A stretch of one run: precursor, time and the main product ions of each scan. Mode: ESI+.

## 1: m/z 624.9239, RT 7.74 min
-----
mz 87.049 abund 14
mz 99.086 abund 23
mz 103.045 abund 25
mz 108.093 abund 22
mz 115.081 abund 19
mz 117.096 abund 70
mz 118.100 abund 14
mz 147.071 abund 18
mz 157.111 abund 13
mz 157.128 abund 17
mz 175.139 abund 59
mz 233.179 abund 28
mz 255.157 abund 18
mz 291.219 abund 14
mz 303.143 abund 14
mz 313.199 abund 20
mz 331.218 abund 14
mz 335.189 abund 12
mz 361.185 abund 40
mz 371.241 abund 15
mz 389.254 abund 18
mz 419.226 abund 41
mz 447.297 abund 15
mz 477.268 abund 33
mz 535.309 abund 29
mz 591.392 abund 15
mz 591.895 abund 14
mz 593.349 abund 29
mz 594.360 abund 17
mz 598.398 abund 42
mz 598.894 abund 15
mz 621.413 abund 31
mz 622.031 abund 100
mz 623.031 abund 13
mz 623.378 abund 15
-----

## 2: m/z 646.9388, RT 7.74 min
-----
mz 99.087 abund 19
mz 103.047 abund 36
mz 115.080 abund 17
mz 117.096 abund 100
mz 131.076 abund 22
mz 157.108 abund 27
mz 163.103 abund 16
mz 165.097 abund 16
mz 175.138 abund 72
mz 215.149 abund 16
mz 233.179 abund 35
mz 291.219 abund 21
mz 331.217 abund 20
mz 347.173 abund 37
mz 371.243 abund 15
mz 405.213 abund 35
mz 447.291 abund 18
mz 463.246 abund 24
mz 471.385 abund 67
mz 472.388 abund 29
mz 521.303 abund 19
mz 579.330 abund 21
mz 613.396 abund 21
mz 613.908 abund 18
mz 620.413 abund 44
mz 620.916 abund 34
mz 621.420 abund 25
mz 637.376 abund 28
mz 643.435 abund 38
mz 643.925 abund 37
mz 645.396 abund 24
-----

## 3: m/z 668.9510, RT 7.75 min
-----
mz 87.050 abund 15
mz 99.087 abund 12
mz 115.080 abund 11
mz 117.096 abund 27
mz 118.097 abund 12
mz 131.075 abund 11
mz 157.108 abund 14
mz 175.137 abund 25
mz 186.130 abund 13
mz 233.180 abund 13
mz 235.120 abund 11
mz 291.226 abund 11
mz 333.151 abund 14
mz 389.258 abund 10
mz 507.279 abund 14
mz 565.326 abund 14
mz 623.359 abund 19
mz 635.412 abund 15
mz 635.890 abund 12
mz 642.434 abund 14
mz 643.429 abund 11
mz 664.950 abund 13
mz 665.387 abund 10
mz 665.440 abund 100
mz 665.944 abund 65
mz 666.447 abund 29
mz 666.494 abund 14
mz 667.441 abund 11
-----

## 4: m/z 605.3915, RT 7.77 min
-----
mz 81.039 abund 1
mz 87.051 abund 1
mz 99.087 abund 1
mz 103.045 abund 1
mz 117.097 abund 2
mz 131.075 abund 1
mz 157.107 abund 1
mz 157.128 abund 1
mz 165.097 abund 9
mz 175.140 abund 2
mz 186.128 abund 1
mz 233.178 abund 1
mz 313.199 abund 1
mz 317.161 abund 1
mz 317.198 abund 1
mz 331.213 abund 1
mz 375.203 abund 1
mz 389.247 abund 1
mz 431.386 abund 1
mz 433.242 abund 1
mz 471.346 abund 1
mz 491.278 abund 1
mz 549.322 abund 1
mz 569.374 abund 1
mz 569.879 abund 1
mz 576.386 abund 2
mz 576.887 abund 2
mz 602.387 abund 1
mz 602.719 abund 1
mz 603.385 abund 1
mz 605.390 abund 100
-----

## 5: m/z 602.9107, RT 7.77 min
-----
mz 81.036 abund 24
mz 87.051 abund 36
mz 99.088 abund 20
mz 103.045 abund 51
mz 115.085 abund 18
mz 117.098 abund 97
mz 118.102 abund 14
mz 131.076 abund 18
mz 157.125 abund 17
mz 161.086 abund 26
mz 165.097 abund 100
mz 175.137 abund 47
mz 233.178 abund 28
mz 255.155 abund 14
mz 313.203 abund 21
mz 317.158 abund 20
mz 371.243 abund 19
mz 375.201 abund 33
mz 389.254 abund 22
mz 433.245 abund 28
mz 447.293 abund 18
mz 491.282 abund 32
mz 549.326 abund 53
mz 555.305 abund 15
mz 569.378 abund 16
mz 569.883 abund 26
mz 576.384 abund 51
mz 576.888 abund 28
mz 599.885 abund 14
mz 601.343 abund 15
-----

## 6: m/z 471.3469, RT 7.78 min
-----
mz 107.091 abund 4
mz 151.080 abund 9
mz 161.138 abund 4
mz 321.281 abund 14
mz 471.347 abund 100
-----

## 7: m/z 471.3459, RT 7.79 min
-----
mz 151.080 abund 4
mz 321.279 abund 19
mz 469.359 abund 4
mz 471.348 abund 100
-----

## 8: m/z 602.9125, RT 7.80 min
-----
mz 103.046 abund 58
mz 115.083 abund 33
mz 117.098 abund 97
mz 135.122 abund 27
mz 157.107 abund 28
mz 157.129 abund 45
mz 161.088 abund 29
mz 165.096 abund 100
mz 175.138 abund 69
mz 205.161 abund 21
mz 233.179 abund 23
mz 255.163 abund 19
mz 299.144 abund 21
mz 317.150 abund 22
mz 331.214 abund 21
mz 375.201 abund 46
mz 433.244 abund 37
mz 447.289 abund 31
mz 471.345 abund 21
mz 491.282 abund 56
mz 547.714 abund 24
mz 549.313 abund 33
mz 569.385 abund 27
mz 576.385 abund 77
mz 576.890 abund 37
mz 577.410 abund 24
mz 599.394 abund 39
mz 599.906 abund 29
mz 601.378 abund 31
-----

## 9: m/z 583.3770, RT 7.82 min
-----
mz 87.051 abund 2
mz 117.060 abund 2
mz 117.096 abund 5
mz 119.093 abund 1
mz 131.076 abund 1
mz 175.140 abund 2
mz 233.180 abund 1
mz 273.138 abund 1
mz 313.207 abund 2
mz 331.174 abund 2
mz 335.195 abund 1
mz 389.222 abund 2
mz 403.258 abund 1
mz 447.258 abund 3
mz 545.367 abund 2
mz 547.355 abund 2
mz 551.331 abund 1
mz 554.376 abund 6
mz 554.875 abund 4
mz 555.376 abund 1
mz 558.365 abund 1
mz 563.338 abund 1
mz 583.377 abund 100
-----

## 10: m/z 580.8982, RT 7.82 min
-----
mz 87.050 abund 18
mz 117.098 abund 55
mz 131.076 abund 20
mz 175.137 abund 42
mz 233.181 abund 27
mz 331.177 abund 18
mz 389.218 abund 21
mz 429.279 abund 22
mz 447.254 abund 39
mz 448.284 abund 20
mz 505.307 abund 22
mz 554.370 abund 100
mz 554.875 abund 43
mz 579.350 abund 18
-----

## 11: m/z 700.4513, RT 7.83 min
-----
mz 103.083 abund 4
mz 117.098 abund 8
mz 131.077 abund 13
mz 175.138 abund 5
mz 229.160 abund 2
mz 233.178 abund 3
mz 306.282 abund 5
mz 403.229 abund 2
mz 635.405 abund 3
mz 664.441 abund 9
mz 664.945 abund 6
mz 665.443 abund 4
mz 700.449 abund 100
-----

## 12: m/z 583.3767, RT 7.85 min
-----
mz 81.038 abund 1
mz 117.062 abund 2
mz 117.097 abund 5
mz 131.076 abund 1
mz 175.140 abund 2
mz 233.180 abund 1
mz 313.199 abund 1
mz 331.178 abund 1
mz 389.217 abund 3
mz 429.290 abund 1
mz 447.262 abund 1
mz 505.300 abund 2
mz 554.374 abund 4
mz 554.879 abund 3
mz 555.378 abund 1
mz 558.025 abund 1
mz 563.341 abund 1
mz 583.378 abund 100
-----

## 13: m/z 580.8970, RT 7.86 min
-----
mz 99.085 abund 36
mz 105.077 abund 33
mz 117.097 abund 53
mz 175.137 abund 95
mz 233.179 abund 38
mz 301.160 abund 35
mz 389.224 abund 49
mz 447.256 abund 46
mz 505.305 abund 31
mz 545.365 abund 28
mz 547.865 abund 35
mz 554.375 abund 100
mz 554.878 abund 30
mz 563.341 abund 51
mz 577.393 abund 29
mz 579.362 abund 37
-----

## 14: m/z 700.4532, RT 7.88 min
-----
mz 81.038 abund 1
mz 99.087 abund 1
mz 101.102 abund 1
mz 103.046 abund 2
mz 108.093 abund 1
mz 117.096 abund 6
mz 131.077 abund 4
mz 157.127 abund 2
mz 158.082 abund 1
mz 175.140 abund 4
mz 177.120 abund 1
mz 186.131 abund 2
mz 233.181 abund 2
mz 291.220 abund 1
mz 306.277 abund 1
mz 313.203 abund 1
mz 331.210 abund 1
mz 333.160 abund 1
mz 371.238 abund 1
mz 389.253 abund 1
mz 391.196 abund 1
mz 392.200 abund 1
mz 447.288 abund 1
mz 449.239 abund 1
mz 507.269 abund 1
mz 623.366 abund 2
mz 664.435 abund 1
mz 664.949 abund 1
mz 665.443 abund 1
mz 667.421 abund 1
mz 671.453 abund 2
mz 671.948 abund 1
mz 681.404 abund 2
mz 697.389 abund 1
mz 700.452 abund 100
-----

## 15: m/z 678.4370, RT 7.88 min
-----
mz 81.078 abund 1
mz 99.089 abund 1
mz 103.081 abund 1
mz 115.081 abund 2
mz 117.098 abund 5
mz 118.102 abund 1
mz 131.076 abund 4
mz 157.109 abund 2
mz 165.094 abund 2
mz 175.137 abund 5
mz 233.180 abund 2
mz 521.296 abund 1
mz 637.376 abund 2
mz 642.420 abund 2
mz 642.930 abund 2
mz 643.425 abund 2
mz 649.434 abund 2
mz 649.943 abund 2
mz 675.404 abund 2
mz 675.459 abund 1
mz 676.421 abund 1
mz 678.438 abund 100
-----

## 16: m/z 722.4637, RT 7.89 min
-----
mz 99.088 abund 2
mz 103.047 abund 2
mz 115.079 abund 1
mz 117.097 abund 6
mz 131.078 abund 1
mz 133.091 abund 2
mz 157.110 abund 1
mz 157.126 abund 2
mz 175.139 abund 4
mz 186.127 abund 1
mz 233.178 abund 2
mz 291.217 abund 2
mz 308.306 abund 1
mz 313.205 abund 2
mz 319.142 abund 1
mz 331.212 abund 1
mz 349.191 abund 1
mz 377.187 abund 1
mz 389.254 abund 2
mz 435.224 abund 1
mz 447.302 abund 1
mz 487.317 abund 1
mz 493.272 abund 1
mz 551.314 abund 2
mz 581.353 abund 1
mz 609.347 abund 1
mz 667.396 abund 2
mz 686.431 abund 2
mz 693.465 abund 2
mz 719.485 abund 1
mz 722.465 abund 100
-----

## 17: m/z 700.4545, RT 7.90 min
-----
mz 87.051 abund 1
mz 99.088 abund 1
mz 103.046 abund 2
mz 115.081 abund 1
mz 117.097 abund 5
mz 118.102 abund 1
mz 131.076 abund 1
mz 157.108 abund 2
mz 157.126 abund 1
mz 158.079 abund 1
mz 175.138 abund 3
mz 186.132 abund 2
mz 233.178 abund 3
mz 255.164 abund 1
mz 313.203 abund 2
mz 333.158 abund 1
mz 371.244 abund 1
mz 389.254 abund 2
mz 391.199 abund 2
mz 447.296 abund 1
mz 449.243 abund 1
mz 507.281 abund 2
mz 565.318 abund 1
mz 623.362 abund 2
mz 664.942 abund 1
mz 671.448 abund 2
mz 671.957 abund 1
mz 672.446 abund 1
mz 681.410 abund 2
mz 682.407 abund 1
mz 700.454 abund 100
-----

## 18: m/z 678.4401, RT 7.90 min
-----
mz 87.053 abund 1
mz 103.046 abund 1
mz 108.093 abund 1
mz 117.098 abund 6
mz 131.075 abund 1
mz 157.108 abund 2
mz 157.128 abund 1
mz 175.139 abund 3
mz 186.130 abund 2
mz 215.149 abund 1
mz 233.178 abund 2
mz 255.160 abund 1
mz 331.214 abund 1
mz 347.172 abund 1
mz 389.256 abund 1
mz 405.213 abund 2
mz 447.294 abund 2
mz 463.253 abund 1
mz 521.298 abund 1
mz 579.340 abund 2
mz 637.378 abund 2
mz 642.440 abund 1
mz 642.926 abund 1
mz 643.432 abund 1
mz 649.439 abund 1
mz 649.941 abund 1
mz 661.459 abund 1
mz 675.410 abund 1
mz 676.405 abund 1
mz 676.449 abund 1
mz 678.439 abund 100
-----

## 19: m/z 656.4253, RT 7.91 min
-----
mz 87.052 abund 1
mz 99.089 abund 1
mz 103.046 abund 1
mz 108.093 abund 2
mz 115.084 abund 1
mz 117.097 abund 2
mz 131.078 abund 2
mz 147.071 abund 1
mz 157.126 abund 1
mz 175.139 abund 4
mz 176.141 abund 1
mz 233.180 abund 2
mz 313.204 abund 1
mz 371.238 abund 1
mz 389.251 abund 1
mz 419.228 abund 2
mz 429.284 abund 1
mz 477.270 abund 1
mz 535.308 abund 2
mz 593.351 abund 2
mz 620.412 abund 3
mz 620.914 abund 1
mz 621.421 abund 1
mz 627.425 abund 3
mz 627.927 abund 1
mz 628.432 abund 1
mz 651.395 abund 1
mz 653.411 abund 1
mz 656.425 abund 100
-----

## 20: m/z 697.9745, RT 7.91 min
-----
mz 99.087 abund 18
mz 103.045 abund 30
mz 108.094 abund 25
mz 115.081 abund 10
mz 117.098 abund 74
mz 131.077 abund 13
mz 157.112 abund 18
mz 157.128 abund 20
mz 158.079 abund 25
mz 175.139 abund 60
mz 186.132 abund 12
mz 207.123 abund 13
mz 215.150 abund 15
mz 233.177 abund 38
mz 255.163 abund 11
mz 291.223 abund 10
mz 331.215 abund 22
mz 333.154 abund 10
mz 389.255 abund 17
mz 391.198 abund 26
mz 447.296 abund 17
mz 449.234 abund 24
mz 507.281 abund 10
mz 565.320 abund 24
mz 623.370 abund 21
mz 664.448 abund 25
mz 671.449 abund 15
mz 671.946 abund 15
mz 672.451 abund 17
mz 681.407 abund 21
mz 693.959 abund 20
mz 694.466 abund 100
mz 694.961 abund 47
mz 695.414 abund 12
mz 695.454 abund 12
-----

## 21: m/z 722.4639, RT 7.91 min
-----
mz 99.089 abund 1
mz 115.081 abund 1
mz 117.097 abund 5
mz 131.076 abund 2
mz 157.109 abund 3
mz 175.138 abund 5
mz 186.130 abund 3
mz 233.178 abund 3
mz 255.160 abund 2
mz 286.219 abund 1
mz 313.204 abund 2
mz 331.218 abund 1
mz 377.182 abund 2
mz 389.250 abund 1
mz 435.224 abund 2
mz 447.305 abund 1
mz 494.269 abund 1
mz 505.328 abund 2
mz 551.307 abund 2
mz 609.347 abund 1
mz 667.386 abund 2
mz 686.427 abund 2
mz 686.916 abund 1
mz 687.421 abund 1
mz 689.926 abund 1
mz 693.459 abund 2
mz 719.500 abund 2
mz 720.503 abund 1
mz 722.464 abund 100
-----

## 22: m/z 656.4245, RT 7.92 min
-----
mz 81.039 abund 1
mz 87.051 abund 1
mz 103.045 abund 2
mz 108.092 abund 1
mz 117.097 abund 4
mz 137.109 abund 1
mz 157.109 abund 1
mz 157.129 abund 1
mz 175.139 abund 4
mz 186.130 abund 1
mz 233.178 abund 2
mz 303.147 abund 1
mz 313.199 abund 1
mz 331.213 abund 1
mz 361.187 abund 1
mz 371.248 abund 1
mz 389.253 abund 2
mz 419.232 abund 2
mz 420.232 abund 1
mz 447.296 abund 1
mz 477.269 abund 2
mz 535.307 abund 1
mz 593.344 abund 1
mz 596.388 abund 1
mz 620.417 abund 1
mz 621.415 abund 1
mz 627.422 abund 2
mz 627.920 abund 2
mz 628.421 abund 1
mz 651.395 abund 2
mz 652.393 abund 1
mz 653.401 abund 1
mz 656.423 abund 100
-----

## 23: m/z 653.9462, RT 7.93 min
-----
mz 87.051 abund 24
mz 103.045 abund 36
mz 115.082 abund 13
mz 117.097 abund 100
mz 131.076 abund 18
mz 157.108 abund 27
mz 157.128 abund 46
mz 175.138 abund 53
mz 186.131 abund 24
mz 201.117 abund 15
mz 205.112 abund 22
mz 233.179 abund 48
mz 255.159 abund 20
mz 291.223 abund 15
mz 313.202 abund 24
mz 331.208 abund 28
mz 361.183 abund 28
mz 371.251 abund 22
mz 389.254 abund 23
mz 419.224 abund 42
mz 447.300 abund 28
mz 477.269 abund 28
mz 535.311 abund 24
mz 593.352 abund 38
mz 594.357 abund 18
mz 620.412 abund 16
mz 620.908 abund 18
mz 627.420 abund 33
mz 627.920 abund 16
mz 650.424 abund 26
mz 650.747 abund 13
mz 651.100 abund 14
mz 651.404 abund 37
mz 652.397 abund 24
-----

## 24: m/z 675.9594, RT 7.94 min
-----
mz 99.087 abund 21
mz 103.046 abund 34
mz 115.082 abund 15
mz 117.097 abund 100
mz 131.076 abund 13
mz 133.094 abund 15
mz 157.110 abund 41
mz 163.103 abund 18
mz 175.138 abund 58
mz 186.127 abund 18
mz 233.180 abund 41
mz 255.159 abund 19
mz 291.226 abund 18
mz 331.213 abund 19
mz 347.168 abund 13
mz 389.254 abund 25
mz 405.215 abund 32
mz 447.300 abund 15
mz 463.254 abund 40
mz 521.294 abund 29
mz 579.336 abund 32
mz 637.381 abund 26
mz 638.378 abund 24
mz 649.439 abund 45
mz 649.940 abund 30
mz 650.435 abund 26
mz 672.451 abund 82
mz 672.948 abund 36
-----

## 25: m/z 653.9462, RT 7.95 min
-----
mz 99.088 abund 24
mz 103.045 abund 42
mz 115.084 abund 22
mz 117.098 abund 100
mz 147.070 abund 35
mz 157.127 abund 35
mz 175.137 abund 88
mz 176.142 abund 15
mz 186.129 abund 26
mz 233.179 abund 41
mz 255.165 abund 13
mz 303.148 abund 18
mz 313.204 abund 18
mz 331.212 abund 23
mz 361.184 abund 29
mz 371.247 abund 16
mz 389.262 abund 27
mz 419.226 abund 56
mz 447.290 abund 26
mz 477.265 abund 38
mz 478.273 abund 16
mz 505.332 abund 15
mz 535.312 abund 34
mz 593.357 abund 34
mz 596.396 abund 14
mz 620.410 abund 17
mz 620.913 abund 17
mz 621.415 abund 14
mz 627.420 abund 55
mz 627.924 abund 47
mz 628.426 abund 28
mz 650.433 abund 35
mz 650.943 abund 16
mz 651.394 abund 39
mz 652.396 abund 17
-----

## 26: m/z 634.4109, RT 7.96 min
-----
mz 99.086 abund 1
mz 103.045 abund 2
mz 115.081 abund 1
mz 117.097 abund 3
mz 131.077 abund 1
mz 157.111 abund 1
mz 161.084 abund 1
mz 175.140 abund 3
mz 233.180 abund 1
mz 313.195 abund 1
mz 317.178 abund 1
mz 331.215 abund 1
mz 337.235 abund 1
mz 353.235 abund 1
mz 371.245 abund 1
mz 375.201 abund 1
mz 389.250 abund 1
mz 429.286 abund 1
mz 433.242 abund 1
mz 447.294 abund 1
mz 491.284 abund 2
mz 492.279 abund 1
mz 549.326 abund 2
mz 598.404 abund 1
mz 598.912 abund 1
mz 599.400 abund 1
mz 605.409 abund 2
mz 607.364 abund 2
mz 631.431 abund 1
mz 632.413 abund 1
mz 634.410 abund 100
-----

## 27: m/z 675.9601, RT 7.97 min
-----
mz 81.039 abund 10
mz 89.069 abund 9
mz 99.085 abund 8
mz 103.047 abund 20
mz 115.081 abund 8
mz 117.097 abund 46
mz 131.076 abund 12
mz 157.109 abund 16
mz 163.105 abund 9
mz 175.135 abund 31
mz 186.128 abund 12
mz 233.176 abund 8
mz 289.129 abund 10
mz 313.197 abund 8
mz 347.170 abund 13
mz 371.237 abund 8
mz 389.254 abund 10
mz 405.210 abund 14
mz 463.248 abund 14
mz 521.297 abund 14
mz 579.345 abund 11
mz 621.402 abund 8
mz 637.374 abund 22
mz 638.380 abund 11
mz 649.945 abund 12
mz 671.954 abund 17
mz 672.449 abund 100
mz 672.958 abund 35
mz 673.468 abund 17
mz 673.952 abund 9
-----

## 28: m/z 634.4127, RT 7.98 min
-----
mz 87.051 abund 1
mz 99.088 abund 1
mz 103.046 abund 1
mz 117.098 abund 4
mz 131.077 abund 1
mz 157.113 abund 1
mz 157.127 abund 1
mz 175.138 abund 3
mz 233.179 abund 1
mz 255.158 abund 1
mz 313.201 abund 1
mz 317.162 abund 2
mz 331.220 abund 1
mz 337.235 abund 1
mz 371.242 abund 1
mz 375.203 abund 1
mz 389.252 abund 2
mz 429.285 abund 1
mz 433.245 abund 2
mz 491.284 abund 2
mz 505.341 abund 2
mz 549.322 abund 1
mz 598.404 abund 1
mz 605.409 abund 3
mz 605.911 abund 1
mz 606.417 abund 1
mz 606.915 abund 1
mz 607.370 abund 2
mz 631.402 abund 1
mz 631.455 abund 1
mz 634.411 abund 100
-----

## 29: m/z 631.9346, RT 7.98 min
-----
mz 81.035 abund 26
mz 87.052 abund 30
mz 99.087 abund 47
mz 103.047 abund 43
mz 108.094 abund 43
mz 117.097 abund 100
mz 131.079 abund 33
mz 157.109 abund 22
mz 161.086 abund 20
mz 175.138 abund 79
mz 186.130 abund 29
mz 233.179 abund 38
mz 313.203 abund 48
mz 317.160 abund 41
mz 353.233 abund 21
mz 371.241 abund 24
mz 375.203 abund 36
mz 389.252 abund 50
mz 433.244 abund 23
mz 447.299 abund 22
mz 491.280 abund 47
mz 492.293 abund 19
mz 505.337 abund 19
mz 545.373 abund 24
mz 549.331 abund 45
mz 577.044 abund 21
mz 598.402 abund 19
mz 605.408 abund 73
mz 605.908 abund 36
mz 607.366 abund 29
mz 628.422 abund 63
mz 628.916 abund 28
-----

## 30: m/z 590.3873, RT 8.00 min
-----
mz 117.097 abund 7
mz 131.077 abund 7
mz 133.106 abund 5
mz 291.231 abund 4
mz 389.249 abund 5
mz 403.233 abund 4
mz 411.366 abund 7
mz 532.678 abund 4
mz 533.017 abund 4
mz 554.373 abund 38
mz 554.878 abund 18
mz 555.384 abund 14
mz 555.882 abund 5
mz 587.429 abund 5
mz 588.343 abund 4
mz 590.383 abund 100
-----

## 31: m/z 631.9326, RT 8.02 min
-----
mz 87.050 abund 22
mz 117.097 abund 100
mz 131.075 abund 32
mz 157.111 abund 26
mz 175.140 abund 71
mz 233.180 abund 55
mz 291.225 abund 26
mz 313.206 abund 22
mz 317.164 abund 23
mz 331.214 abund 22
mz 375.199 abund 40
mz 433.243 abund 27
mz 447.293 abund 42
mz 491.282 abund 27
mz 549.336 abund 30
mz 598.396 abund 25
mz 605.416 abund 38
mz 605.899 abund 28
mz 607.368 abund 46
mz 627.928 abund 25
mz 628.413 abund 68
mz 628.921 abund 70
mz 629.373 abund 22
mz 629.416 abund 34
mz 630.368 abund 40
-----

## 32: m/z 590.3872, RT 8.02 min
-----
mz 117.099 abund 16
mz 131.076 abund 11
mz 149.102 abund 5
mz 151.114 abund 5
mz 175.136 abund 13
mz 389.252 abund 5
mz 411.358 abund 9
mz 554.376 abund 29
mz 554.869 abund 16
mz 555.377 abund 8
mz 587.371 abund 7
mz 588.404 abund 6
mz 590.382 abund 100
-----

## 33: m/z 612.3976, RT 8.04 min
-----
mz 115.081 abund 1
mz 117.063 abund 1
mz 117.098 abund 3
mz 131.078 abund 2
mz 157.129 abund 1
mz 175.137 abund 4
mz 184.077 abund 1
mz 233.178 abund 3
mz 279.232 abund 2
mz 313.195 abund 1
mz 331.217 abund 1
mz 371.244 abund 2
mz 389.250 abund 1
mz 447.265 abund 2
mz 447.289 abund 2
mz 487.324 abund 1
mz 505.307 abund 2
mz 563.338 abund 2
mz 576.385 abund 1
mz 576.891 abund 1
mz 583.397 abund 4
mz 583.895 abund 4
mz 584.396 abund 2
mz 612.398 abund 100
-----

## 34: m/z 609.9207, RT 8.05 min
-----
mz 81.037 abund 20
mz 95.092 abund 27
mz 115.081 abund 21
mz 117.098 abund 100
mz 131.077 abund 35
mz 157.109 abund 35
mz 175.141 abund 59
mz 233.179 abund 27
mz 245.153 abund 23
mz 279.234 abund 55
mz 313.198 abund 20
mz 331.171 abund 23
mz 389.209 abund 32
mz 447.286 abund 43
mz 471.383 abund 24
mz 505.302 abund 26
mz 552.024 abund 25
mz 552.360 abund 25
mz 563.341 abund 24
mz 583.396 abund 81
mz 583.895 abund 64
mz 606.407 abund 34
mz 606.736 abund 21
mz 607.390 abund 34
-----

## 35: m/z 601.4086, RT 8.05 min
-----
mz 117.059 abund 9
mz 117.096 abund 15
mz 121.106 abund 7
mz 175.101 abund 5
mz 175.135 abund 5
mz 319.198 abund 28
mz 325.211 abund 12
mz 331.182 abund 5
mz 337.207 abund 100
mz 338.213 abund 23
mz 355.224 abund 10
mz 389.220 abund 5
mz 447.262 abund 11
mz 505.286 abund 7
mz 563.336 abund 9
mz 598.337 abund 5
mz 598.382 abund 7
mz 599.382 abund 9
mz 599.429 abund 12
mz 601.417 abund 7
-----

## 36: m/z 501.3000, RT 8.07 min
-----
mz 481.327 abund 3
mz 499.341 abund 100
mz 501.300 abund 74
-----

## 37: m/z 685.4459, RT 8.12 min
-----
mz 81.038 abund 1
mz 99.089 abund 1
mz 103.046 abund 3
mz 108.093 abund 1
mz 117.098 abund 6
mz 131.075 abund 1
mz 147.073 abund 1
mz 157.110 abund 2
mz 172.096 abund 1
mz 175.137 abund 5
mz 176.145 abund 1
mz 186.129 abund 2
mz 205.116 abund 1
mz 215.149 abund 1
mz 233.178 abund 2
mz 255.163 abund 1
mz 303.146 abund 1
mz 313.203 abund 2
mz 331.209 abund 1
mz 361.184 abund 2
mz 389.251 abund 2
mz 419.227 abund 2
mz 429.282 abund 1
mz 447.306 abund 1
mz 477.268 abund 1
mz 505.330 abund 1
mz 535.308 abund 2
mz 593.351 abund 2
mz 651.397 abund 2
mz 652.396 abund 1
mz 656.443 abund 1
mz 656.936 abund 1
mz 657.449 abund 1
mz 683.453 abund 1
mz 685.443 abund 100
-----

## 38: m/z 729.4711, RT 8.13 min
-----
mz 81.040 abund 2
mz 87.054 abund 1
mz 89.066 abund 1
mz 99.086 abund 2
mz 101.103 abund 1
mz 103.046 abund 2
mz 117.097 abund 6
mz 133.091 abund 2
mz 147.069 abund 1
mz 157.108 abund 4
mz 158.082 abund 1
mz 175.139 abund 5
mz 186.131 abund 3
mz 215.149 abund 1
mz 233.182 abund 2
mz 255.163 abund 1
mz 291.216 abund 1
mz 313.202 abund 2
mz 331.209 abund 2
mz 333.153 abund 1
mz 371.242 abund 1
mz 389.254 abund 2
mz 391.198 abund 2
mz 429.294 abund 1
mz 447.291 abund 2
mz 449.236 abund 1
mz 505.331 abund 1
mz 508.283 abund 1
mz 537.322 abund 1
mz 565.318 abund 1
mz 623.359 abund 3
mz 677.448 abund 1
mz 681.404 abund 2
mz 682.414 abund 2
mz 700.462 abund 1
mz 729.470 abund 100
-----

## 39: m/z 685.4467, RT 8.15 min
-----
mz 87.051 abund 1
mz 99.088 abund 1
mz 103.048 abund 2
mz 108.093 abund 1
mz 115.081 abund 1
mz 117.097 abund 6
mz 157.108 abund 3
mz 157.127 abund 2
mz 172.097 abund 1
mz 175.139 abund 4
mz 186.130 abund 2
mz 205.113 abund 2
mz 233.178 abund 2
mz 263.152 abund 1
mz 303.147 abund 1
mz 313.203 abund 2
mz 331.208 abund 1
mz 361.186 abund 2
mz 371.247 abund 1
mz 389.259 abund 2
mz 390.261 abund 1
mz 419.226 abund 3
mz 420.231 abund 1
mz 447.297 abund 1
mz 477.268 abund 2
mz 505.339 abund 1
mz 533.292 abund 1
mz 535.315 abund 2
mz 536.329 abund 1
mz 563.380 abund 1
mz 593.351 abund 2
mz 651.395 abund 2
mz 652.399 abund 1
mz 656.442 abund 1
mz 656.946 abund 1
mz 685.446 abund 100
-----

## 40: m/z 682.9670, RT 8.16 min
-----
mz 87.051 abund 43
mz 99.088 abund 21
mz 103.045 abund 42
mz 108.093 abund 26
mz 117.097 abund 100
mz 118.102 abund 23
mz 131.076 abund 20
mz 133.093 abund 16
mz 147.072 abund 19
mz 157.110 abund 30
mz 157.128 abund 53
mz 175.137 abund 76
mz 186.130 abund 30
mz 197.119 abund 18
mz 205.112 abund 36
mz 215.154 abund 21
mz 233.180 abund 65
mz 313.201 abund 34
mz 331.212 abund 33
mz 361.187 abund 31
mz 371.239 abund 22
mz 389.252 abund 31
mz 419.229 abund 45
mz 477.271 abund 26
mz 505.335 abund 19
mz 535.308 abund 33
mz 593.349 abund 36
mz 594.354 abund 28
mz 651.395 abund 37
mz 656.430 abund 23
mz 661.449 abund 18
mz 679.459 abund 76
mz 679.965 abund 22
mz 680.448 abund 26
mz 681.419 abund 21
-----

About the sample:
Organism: Mus musculus
Mass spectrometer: impact
Study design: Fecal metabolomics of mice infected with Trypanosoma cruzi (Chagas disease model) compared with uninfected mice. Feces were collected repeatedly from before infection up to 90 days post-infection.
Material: feces
Infection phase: post
Method: LC-MS C18 positive ESI, maXis Impact
Treatment: Trypanosoma cruzi infection (CL+Luc)
Health: Chagas disease (infected)
Latitude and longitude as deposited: 32.84 N, 117.26 W
Extract: 50% methanol
Time: day 3 post-infection
Tags: Chagas, fecal, Trypanosoma cruzi
